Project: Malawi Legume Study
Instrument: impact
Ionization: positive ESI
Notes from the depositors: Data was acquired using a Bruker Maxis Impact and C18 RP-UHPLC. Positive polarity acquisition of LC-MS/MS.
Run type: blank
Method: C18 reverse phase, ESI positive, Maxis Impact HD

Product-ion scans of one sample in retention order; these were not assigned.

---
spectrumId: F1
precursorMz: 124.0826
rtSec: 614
mz_values: [124.087, 83.061, 97.074]
intensity_values: [100, 2, 1]

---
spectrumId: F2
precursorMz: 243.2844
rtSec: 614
mz_values: [243.284, 90.979, 107.965, 225.100, 160.019, 214.054, 158.963, 200.113, 221.011, 133.974, 210.884, 109.882]
intensity_values: [100, 68, 39, 32, 31, 23, 22, 22, 22, 19, 18, 17]

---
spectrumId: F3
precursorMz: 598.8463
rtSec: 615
mz_values: [226.951, 362.929, 90.977, 158.960, 331.955, 462.904, 431.912, 184.978, 363.917, 430.888, 434.009, 240.809, 139.160, 170.022, 530.851, 227.231, 295.905, 536.990, 436.936, 216.903, 560.958, 595.319, 411.938, 421.929, 193.084, 195.971, 315.096, 326.881, 368.049, 597.297, 157.020, 200.034, 364.880, 480.930, 510.870, 565.114]
intensity_values: [100, 21, 18, 17, 11, 8, 8, 7, 7, 7, 6, 6, 5, 5, 5, 5, 5, 4, 4, 4, 4, 4, 4, 4, 4, 4, 4, 4, 4, 4, 4, 4, 4, 4, 4, 4]

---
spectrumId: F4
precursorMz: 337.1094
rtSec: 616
mz_values: [337.105, 135.003, 213.014, 325.743, 335.187, 132.983, 226.952, 278.761, 90.975, 240.038, 317.220, 292.964, 260.290, 319.280, 335.229]
intensity_values: [100, 8, 7, 6, 6, 5, 5, 5, 5, 5, 4, 4, 4, 4, 4]

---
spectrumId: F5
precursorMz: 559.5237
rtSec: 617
mz_values: [559.523, 226.953, 216.922, 158.962, 420.887, 90.975, 362.929, 557.512, 290.947, 352.895, 420.768, 107.967, 114.874, 200.953, 430.938, 515.319, 282.290, 286.862, 326.873, 337.911, 387.123, 391.033, 414.970, 343.223, 425.928, 124.084, 213.110, 244.848, 277.039, 337.031, 541.055, 80.947, 128.009, 353.221, 378.948, 422.969]
intensity_values: [100, 25, 21, 20, 14, 13, 11, 9, 7, 7, 6, 6, 6, 6, 5, 5, 5, 5, 5, 5, 5, 5, 5, 5, 4, 4, 4, 4, 4, 4, 4, 4, 4, 4, 4, 4]

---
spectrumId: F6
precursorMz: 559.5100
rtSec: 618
mz_values: [559.515, 226.952, 158.965, 90.976, 354.892, 216.935, 270.858, 352.903, 488.970, 420.881, 190.975, 515.325, 557.481, 235.163, 252.960, 135.008, 263.244, 158.928, 325.023, 218.921, 325.109, 494.936, 254.913, 354.956, 405.925, 326.883, 390.970, 469.329, 472.887, 120.957, 348.004, 357.196, 305.948, 515.279, 80.937, 123.045]
intensity_values: [100, 27, 14, 11, 6, 5, 5, 4, 4, 4, 4, 4, 4, 4, 4, 4, 4, 3, 3, 3, 3, 3, 3, 3, 3, 3, 3, 3, 3, 3, 3, 3, 2, 2, 2, 2]

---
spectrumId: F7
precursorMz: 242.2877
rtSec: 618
mz_values: [242.284, 107.966, 85.099, 172.978, 90.975, 175.035, 105.002, 173.084, 175.941, 83.090, 184.174, 188.118, 153.065, 82.072]
intensity_values: [100, 11, 5, 5, 5, 5, 5, 4, 4, 4, 4, 3, 2, 2]

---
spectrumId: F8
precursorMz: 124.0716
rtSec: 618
mz_values: [83.060, 84.991, 95.061, 84.054, 107.055, 82.942, 109.050]
intensity_values: [100, 32, 27, 21, 17, 14, 13]

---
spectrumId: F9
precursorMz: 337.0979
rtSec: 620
mz_values: [135.005, 335.218, 297.330, 268.999, 200.947, 184.982, 198.978, 237.110, 132.990]
intensity_values: [100, 51, 36, 30, 27, 26, 26, 22, 21]

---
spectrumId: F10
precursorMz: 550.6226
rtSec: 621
mz_values: [550.629, 298.346, 243.942, 226.949, 226.922, 299.342, 547.118, 151.111, 300.356, 383.223, 80.948, 211.985, 227.960, 316.045, 434.983, 105.071, 240.010, 293.068, 445.254, 90.967, 202.086, 243.920, 315.806, 414.979, 548.993, 327.073, 348.972, 218.919, 276.046, 415.008, 212.005, 281.140, 436.917, 481.207, 535.827, 548.615]
intensity_values: [100, 10, 6, 2, 2, 2, 2, 2, 2, 2, 2, 2, 2, 1, 1, 1, 1, 1, 1, 1, 1, 1, 1, 1, 1, 1, 1, 1, 1, 1, 1, 1, 1, 1, 1, 1]

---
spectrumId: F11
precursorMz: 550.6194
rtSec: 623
mz_values: [298.351, 299.353, 90.977, 296.338, 107.969, 226.955, 311.194, 462.258, 344.056, 158.964, 287.840, 340.196, 349.052, 548.626, 394.128, 416.965, 480.202, 512.458, 343.184, 534.526, 192.015, 316.782, 359.227, 413.167, 548.328, 421.230, 510.981, 115.024, 215.069, 235.940, 315.991, 354.973, 375.062]
intensity_values: [100, 57, 42, 18, 18, 16, 16, 16, 15, 14, 14, 14, 14, 14, 13, 13, 13, 13, 12, 12, 12, 12, 12, 12, 12, 11, 11, 11, 11, 11, 11, 11, 11]

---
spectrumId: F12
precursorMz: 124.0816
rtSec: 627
mz_values: [82.066, 83.059, 116.970]
intensity_values: [100, 76, 58]

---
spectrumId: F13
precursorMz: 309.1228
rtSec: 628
mz_values: [90.975, 240.971, 243.946, 307.162, 155.057, 241.980, 107.967, 158.954, 174.993, 307.121, 307.222, 162.970, 221.114, 258.972, 212.198, 258.884, 263.958, 268.297, 161.062, 242.003, 241.045, 149.100, 307.193]
intensity_values: [100, 65, 65, 65, 63, 62, 60, 60, 58, 56, 56, 50, 50, 50, 46, 44, 42, 42, 40, 40, 38, 35, 35]

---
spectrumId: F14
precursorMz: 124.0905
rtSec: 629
mz_values: [124.087, 83.060, 95.910]
intensity_values: [100, 1, 1]

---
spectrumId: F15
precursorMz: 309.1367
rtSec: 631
mz_values: [90.979, 240.906, 111.115, 193.087, 175.018, 241.055, 281.139, 174.935, 140.969, 307.139, 240.975, 242.934]
intensity_values: [100, 78, 70, 60, 54, 54, 50, 44, 42, 40, 38, 34]
